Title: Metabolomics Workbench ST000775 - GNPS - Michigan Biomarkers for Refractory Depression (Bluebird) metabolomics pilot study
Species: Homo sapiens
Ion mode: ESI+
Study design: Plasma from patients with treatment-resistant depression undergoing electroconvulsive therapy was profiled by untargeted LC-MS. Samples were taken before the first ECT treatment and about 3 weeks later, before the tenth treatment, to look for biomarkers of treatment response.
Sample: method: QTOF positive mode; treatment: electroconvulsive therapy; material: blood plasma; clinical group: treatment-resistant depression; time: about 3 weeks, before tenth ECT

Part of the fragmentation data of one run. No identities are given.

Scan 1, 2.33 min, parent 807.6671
**>20%** 295.1919, 551.4324, 807.6632
**5-20%** 313.2064, 490.1999, 490.2303, 491.2191, 569.4312, 613.4252, 747.3598, 747.4662, 747.5167, 747.5592
**<5%** 195.0385, 295.2181, 489.2142, 490.2588, 491.2366, 491.2577, 613.4650, 649.3911, 649.4188

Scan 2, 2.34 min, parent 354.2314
**>20%** 103.0766, 295.1939
**5-20%** 59.0503, 175.1311, 233.9899, 294.0090, 296.1903, 313.2148, 337.2740, 337.3541
**<5%** 83.0896, 87.0458, 100.1151, 161.1404, 209.2148, 251.0107, 294.0162, 295.2162, 313.1913

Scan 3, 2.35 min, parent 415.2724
**>20%** 295.1933, 355.2177
**5-20%** 313.2033
**<5%** 296.2023, 373.2545

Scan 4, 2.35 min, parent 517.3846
**>20%** 517.3840
**5-20%** 237.1448, 405.1271, 461.1986
**<5%** 59.0620, 195.0401, 217.0150, 218.0191, 223.0428, 223.0509, 239.1551, 239.1718, 271.2108, 295.1860, 297.1366, 301.2072, 301.2175, 353.2475, 357.3038, 461.1682, 481.3419, 499.3927

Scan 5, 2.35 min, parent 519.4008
**>20%** 459.1977, 519.3970
**5-20%** 217.0185, 237.1438, 295.1885, 301.2120, 314.2825, 401.2979, 415.2708, 459.2177, 460.2478, 460.3003, 484.3537, 484.3814, 501.4085, 502.2130
**<5%** 195.0347, 239.1571, 325.2013, 355.2267, 460.2746, 502.2368

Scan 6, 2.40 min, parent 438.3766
**>20%** 239.1490, 421.3489, 438.3754
**5-20%** 59.0627, 89.0607, 133.0857, 177.1114, 195.0372, 295.1984, 296.2039, 378.1955, 385.3043, 420.3763, 421.2992
**<5%** 143.1102, 151.0965, 195.1257, 256.9638, 403.2719, 403.3311, 420.3011, 421.2581

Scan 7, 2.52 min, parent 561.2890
**>20%** 561.2890
**5-20%** 59.0628
**<5%** 278.2436, 279.2526, 305.2472, 321.2098, 321.2247, 339.2229, 356.2839, 366.9761, 381.2384, 433.1656, 441.1593, 479.1967, 501.1621, 501.1859, 501.2066, 501.2581, 501.3246, 543.4070

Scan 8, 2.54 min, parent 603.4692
**>20%** 321.2106, 603.4602
**5-20%** 339.2221

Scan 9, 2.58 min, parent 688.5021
**>20%** 184.0706, 227.1241, 397.2238, 415.2364, 483.3715, 626.2867, 628.4540, 653.4392, 653.4616
**5-20%** 171.1087, 195.0276, 465.3623, 481.8262, 494.3337, 494.3651, 505.3344, 628.1999, 629.3518, 653.4916, 653.5179, 671.4461, 671.4709

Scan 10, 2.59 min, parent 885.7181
**>20%** 321.2093, 603.4644
**5-20%** 339.2242, 691.4946, 764.4651, 825.4658, 825.5143, 885.7234
**<5%** 602.2773, 603.2728, 603.3390, 691.4462, 764.4183, 824.4988, 841.4433

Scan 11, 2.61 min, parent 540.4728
**>20%** 327.2038, 469.4007, 480.1914, 487.4150, 505.4219, 523.4276
**5-20%** 89.0601, 133.0856, 177.1131, 195.0336, 389.3380, 459.4246, 498.2090, 538.7473
**<5%** 121.1028, 221.1379, 237.1886, 239.1494, 345.3594, 405.3367, 478.2256, 489.0735

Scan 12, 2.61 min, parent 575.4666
**>20%** 232.9821, 515.2395, 557.4558, 575.4618
**5-20%** 461.3642, 493.3472
**<5%** 250.9897, 277.2185, 293.0043, 295.2354, 305.2447, 321.2080, 389.3425, 395.1272, 403.3513, 443.3573, 479.1979, 515.2919, 515.3558, 516.2407, 521.4315, 539.4365

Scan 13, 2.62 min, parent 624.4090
**>20%** 624.4169
**5-20%** 59.0623, 504.2323, 562.3076, 562.3409, 564.1761, 564.3166, 607.4479
**<5%** 184.0680, 186.0723, 221.0898, 344.2504, 424.2662, 504.3042, 506.3124, 520.1919, 526.2822, 547.4070, 561.4879, 564.2059, 589.4764

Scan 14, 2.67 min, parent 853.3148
**>20%** 217.0184, 659.2863, 853.3135
**<5%** 735.2754, 793.2476

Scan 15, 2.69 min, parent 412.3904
**>20%** 59.0624, 412.3902
**5-20%** 100.1135, 217.0118, 218.0241, 232.9863, 291.2350, 293.0065, 352.0361
**<5%** 146.8746, 219.0675, 292.9911, 377.3371

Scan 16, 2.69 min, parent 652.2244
**>20%** 184.0729, 185.0751, 579.2430, 592.4955
**5-20%** 59.0652, 637.2979

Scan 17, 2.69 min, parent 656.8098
**>20%** 581.2413, 583.2481, 637.3018, 639.3100
**5-20%** 527.1843, 582.2477, 584.2539, 638.3031, 640.3148, 654.3292, 656.8104
**<5%** 337.0233, 393.0807, 395.0898, 525.1813, 526.1819

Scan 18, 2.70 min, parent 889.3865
**>20%** 195.0355, 253.0900, 695.3602
**5-20%** 59.0628

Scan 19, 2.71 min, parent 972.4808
**>20%** 637.3054, 654.3301
**5-20%** 581.2419, 972.4821
**<5%** 525.1793, 638.3104

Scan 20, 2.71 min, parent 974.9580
**>20%** 637.2998, 659.2847, 974.9649
**5-20%** 581.2402, 638.3068, 639.3171, 654.3301
**<5%** 525.1742, 583.2485, 640.3203, 655.3349, 656.3444, 966.4694

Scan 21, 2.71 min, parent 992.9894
**>20%** 637.3015, 654.3243, 695.3568
**5-20%** 581.2404, 581.2611, 659.2870, 695.4011
**<5%** 637.3566, 654.3735, 655.3504

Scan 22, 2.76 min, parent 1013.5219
**>20%** 637.3030, 736.4099, 1013.5172
**5-20%** 376.3207, 581.2490, 654.3200, 654.3362, 659.2722, 659.2965, 695.3641, 893.2369, 953.5147, 974.9318
**<5%** 100.1118, 377.3250, 638.3043, 654.3654, 695.3365, 831.3290, 893.3027, 911.2759, 953.2609

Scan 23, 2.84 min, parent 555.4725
**>20%** 59.0628, 555.4725
**5-20%** 356.0700, 371.0980, 372.1015
**<5%** 195.0423, 207.0331, 223.0644, 224.0661, 266.9952, 268.0091, 281.0587, 282.0530, 355.0695, 355.0905, 361.2409, 430.0945, 520.1429, 520.4352, 538.1666, 546.8484, 553.6309

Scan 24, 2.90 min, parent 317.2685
**>20%** 196.9170, 256.9654
**5-20%** 59.0647, 86.0975, 98.9764, 128.9544, 198.9101, 244.0806, 256.9407, 264.2344, 274.9830, 281.2437, 299.2101, 300.2596
**<5%** 67.0518, 95.0860, 97.0990, 133.1184, 156.1399, 196.9500, 282.2444

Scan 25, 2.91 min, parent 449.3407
**>20%** 59.0616, 431.3667
**5-20%** 59.0852, 116.9675, 194.9580, 195.0333, 255.0879, 387.0971, 431.3887
**<5%** 167.9888, 172.1353, 196.0384, 255.0113, 344.9156, 350.2927, 351.3090, 431.3293

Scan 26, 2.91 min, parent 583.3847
**>20%** 195.0356, 371.0541, 389.0638, 415.3544, 583.3889
**5-20%** 116.9683, 151.0740, 219.1750, 329.0063, 565.0788
**<5%** 134.9791, 177.0918, 191.1060, 205.1263, 310.9939, 317.1004

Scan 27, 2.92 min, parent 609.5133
**>20%** 59.0624, 116.9654, 184.0703, 185.0778, 195.0378, 228.1933, 279.2283, 280.2338, 415.2116, 549.3723, 573.4554, 574.4579, 592.4723
**5-20%** 184.0838, 245.2166, 298.2454, 445.3273, 489.3477, 490.2551, 505.3187, 507.3321, 592.5059

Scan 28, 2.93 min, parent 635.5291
**>20%** 59.0634, 355.2157, 635.5301
**5-20%** 337.2002, 373.2289, 555.4634
**<5%** 184.0741, 195.0328, 237.0874, 337.2164, 352.0898, 355.2477, 383.3081, 399.2307, 617.3804, 617.4365, 633.4818

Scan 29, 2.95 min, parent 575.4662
**>20%** 377.0852, 433.1525, 557.4597, 575.4595
**5-20%** 195.0386, 279.1113, 321.0332, 335.1763, 433.3334, 461.3598, 539.4348, 539.4538, 557.5033
**<5%** 223.0465, 293.2539, 295.2245, 403.3592, 442.3145, 447.3435, 515.2309, 515.2878

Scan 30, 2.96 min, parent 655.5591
**>20%** 582.2481, 638.3044, 655.5599
**5-20%** 526.1854
**<5%** 59.0622, 444.3498, 525.1685, 581.2374

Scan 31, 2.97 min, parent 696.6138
**>20%** 59.0623, 581.5347, 636.4508, 636.4794, 696.6095
**5-20%** 100.1125, 356.2156, 635.4485, 679.4895
**<5%** 60.0695, 83.0924, 184.0838, 317.2658, 355.2188, 393.0844, 393.2635, 502.3329, 581.5800, 636.3613, 658.4435, 679.4233, 694.0988

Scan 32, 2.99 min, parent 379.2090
**>20%** 149.0230, 214.9559, 256.9991, 258.9535, 261.1454, 280.0953, 379.2065
**5-20%** 71.0864, 116.9715, 172.9440, 196.9428, 217.0255, 232.9656, 256.9631, 257.9701, 275.0205, 279.0880, 279.1045, 280.1229, 296.9565, 318.9457, 318.9910

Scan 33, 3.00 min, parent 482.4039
**>20%** 283.1744, 482.4104
**5-20%** 89.0621, 100.1100, 133.0887, 177.1142, 341.3008, 447.3958, 465.1592, 465.3772
**<5%** 59.0634, 195.0359, 225.0632, 227.2025, 239.1537, 268.9897, 281.0342, 357.0816, 383.3276, 411.3528, 429.3336, 465.4089

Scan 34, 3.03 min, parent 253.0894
**>20%** 59.0627, 116.9679, 195.0362
**5-20%** 134.9790, 253.0889
**<5%** 114.9517, 152.9877

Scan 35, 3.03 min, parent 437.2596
**>20%** 59.0620, 195.0376, 256.9633, 314.9778, 319.1772, 420.3562
**5-20%** 150.0318, 256.9797, 316.9886, 402.3186
**<5%** 268.8899

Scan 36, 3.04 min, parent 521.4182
**>20%** 116.9669, 195.0408, 195.0633, 345.2851, 467.4017, 504.3449, 504.4128, 504.4416
**5-20%** 195.0238

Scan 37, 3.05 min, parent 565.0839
**>20%** 195.0347, 371.0566
**5-20%** 116.9668, 268.9475, 310.9985, 329.0060, 353.0504, 565.0915
**<5%** 192.8961, 252.9643, 377.3364

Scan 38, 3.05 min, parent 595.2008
**>20%** 59.0623, 401.1969, 560.4703, 577.4984, 578.4654, 578.4979, 595.1965
**5-20%** 280.2418, 488.0465, 524.4559, 535.0840, 541.4559, 542.4718, 559.4568, 559.4985, 577.4682
**<5%** 279.2410, 392.3647, 401.1805, 436.3448, 575.5491

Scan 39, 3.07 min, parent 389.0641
**>20%** 116.9679, 195.0361, 371.0547
**5-20%** 389.0635
**<5%** 134.9786

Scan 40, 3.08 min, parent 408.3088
**>20%** 149.0222, 221.1742, 250.1779, 266.1731, 362.3028, 391.2880, 406.2977, 408.3087
**5-20%** 81.0199, 164.1037, 167.0356, 178.1198, 192.1352, 195.1211, 206.1506, 222.1842, 248.1632, 391.3353
**<5%** 94.0269, 220.1683, 236.1621, 279.1555

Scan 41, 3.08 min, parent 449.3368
**>20%** 59.0627, 449.3301
**5-20%** 195.0394, 238.9463, 255.0047, 414.3181
**<5%** 116.9688, 195.0565, 197.0375, 240.9270, 372.9819, 396.2091, 432.2742

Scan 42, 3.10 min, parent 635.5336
**>20%** 355.2123, 635.5307
**5-20%** 59.0627, 618.4115
**<5%** 195.0357, 337.2041, 353.1878, 373.2115, 373.2349, 383.3058, 441.9761, 473.3659, 515.3582, 555.4945, 575.1655, 575.2023, 575.2554, 575.4424, 581.4725, 617.4572, 633.4246, 633.4512

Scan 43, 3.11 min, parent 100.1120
**>20%** 55.0573, 83.0872, 100.1137
**<5%** 53.0419

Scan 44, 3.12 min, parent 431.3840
**>20%** 116.9676, 195.0354, 237.0839
**5-20%** 134.9738, 244.1888
**<5%** 173.1310, 244.1812, 282.9417, 312.3022, 397.2758

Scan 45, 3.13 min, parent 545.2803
**>20%** 229.0019, 435.1703, 545.2854
**5-20%** 183.0378, 229.0237, 272.0566, 379.1050, 435.2036
**<5%** 91.0574, 152.9816, 165.0294, 183.0489, 183.0619, 195.0359, 361.1001, 512.8539

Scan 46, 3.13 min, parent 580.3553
**>20%** 195.0353, 580.3604
**5-20%** 116.9668, 562.4857
**<5%** 152.9884

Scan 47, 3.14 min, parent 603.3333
**>20%** 603.3329
**5-20%** 59.0616, 91.0533, 195.0394, 240.0798, 272.0549, 323.2845, 409.3059, 435.1715, 439.2035, 545.1102, 545.1327, 545.2917
**<5%** 195.1432, 196.0393, 217.0181, 251.1897, 256.9632, 267.1783, 323.2661, 481.2220, 543.3770

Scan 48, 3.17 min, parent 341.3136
**>20%** 59.0628, 152.0645, 259.0643, 265.0642, 296.2902, 341.3112
**5-20%** 85.0676, 91.0561, 158.9964, 165.0703, 167.0892, 171.0529, 214.9539, 215.0314, 217.0186, 218.9628, 221.0184, 228.0898, 229.0388, 280.9181, 323.2255, 324.2503

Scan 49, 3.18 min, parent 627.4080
**>20%** 195.0380, 219.1731, 523.2025, 610.4055, 627.4129
**5-20%** 165.0891, 166.0956, 217.0197, 237.0786, 238.9990, 432.3824, 432.4094, 433.3728, 433.4007, 434.3792, 434.4021, 461.1781, 505.1895, 521.2552, 565.1986, 567.2653, 610.4437

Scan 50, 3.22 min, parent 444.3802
**>20%** 100.1130, 310.2134, 311.2024, 323.2303, 324.2309, 367.2656, 384.2561
**5-20%** 59.0621, 250.1696, 309.2134, 328.2165, 342.2434, 383.2604, 444.3753
**<5%** 83.0829, 189.1230, 328.2414, 341.2361, 342.2292, 409.3868, 427.3717

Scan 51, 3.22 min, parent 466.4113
**>20%** 324.2207, 401.2479, 403.3533, 406.2187, 406.2407, 413.3499, 424.2529, 431.2475, 431.2712, 449.3895
**5-20%** 88.0762, 177.1153, 239.1427, 323.2286, 384.2131, 405.2183, 425.1397, 449.2049, 449.2737
**<5%** 71.0887, 195.0437, 294.3099

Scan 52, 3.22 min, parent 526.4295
**>20%** 133.0889, 327.1990, 392.2140, 406.2379, 466.2462, 466.2669, 526.4268
**5-20%** 89.0604, 177.1155, 309.2111, 327.2232, 406.2202, 410.2182, 465.2363, 509.4128
**<5%** 100.1177, 184.0750

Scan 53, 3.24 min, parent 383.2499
**>20%** 323.2244, 383.2545
**5-20%** 341.2336
**<5%** 324.2214

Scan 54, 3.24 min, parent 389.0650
**>20%** 116.9673, 195.0358, 371.0529
**5-20%** 134.9778, 329.2443, 389.0695

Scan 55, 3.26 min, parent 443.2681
**>20%** 309.2096, 323.2250, 383.2480, 443.2637
**5-20%** 341.2375
**<5%** 324.2309, 327.2187, 401.2553, 401.2812

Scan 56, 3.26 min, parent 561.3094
**>20%** 217.0173
**5-20%** 367.2779
**<5%** 501.2904, 519.2904

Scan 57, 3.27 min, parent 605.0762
**>20%** 217.0186, 411.0424
**5-20%** 547.3201, 605.0751
**<5%** 219.1770, 239.0054, 295.0717, 545.3100, 547.3019

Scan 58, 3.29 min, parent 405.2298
**>20%** 59.0619, 195.0409, 323.2201, 323.2333, 345.2180
**5-20%** 116.9669, 147.1206, 149.0203, 246.1935, 341.2249, 387.3460
**<5%** 345.2922

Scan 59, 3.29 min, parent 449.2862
**>20%** 367.2814, 389.2617, 449.2835
**5-20%** 59.0628, 104.9931, 243.0213, 315.2226, 372.1114, 389.2357
**<5%** 195.0329, 367.3224, 393.0807, 405.2856, 417.1611

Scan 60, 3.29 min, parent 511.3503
**>20%** 59.0624, 511.3468
**5-20%** 195.0433
**<5%** 105.1097, 184.0733, 217.0199, 390.9757, 451.2464

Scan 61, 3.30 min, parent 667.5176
**>20%** 309.2095, 323.2276, 607.4995, 667.5167
**5-20%** 341.2340, 383.2472
**<5%** 88.0772, 327.2222, 382.2626, 401.2668, 473.3604

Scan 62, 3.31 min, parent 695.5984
**>20%** 351.3065, 411.0466, 580.5424
**5-20%** 59.0621, 217.0149, 329.2358, 350.3048, 635.4497, 635.4876
**<5%** 184.0724, 217.0294, 273.1596, 354.7606, 355.2266, 635.3902, 635.5122, 695.5938

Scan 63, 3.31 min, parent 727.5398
**>20%** 443.2675, 667.5134
**5-20%** 309.2130, 323.2268, 383.2483, 607.4963, 727.5430
**<5%** 327.2248, 382.2676
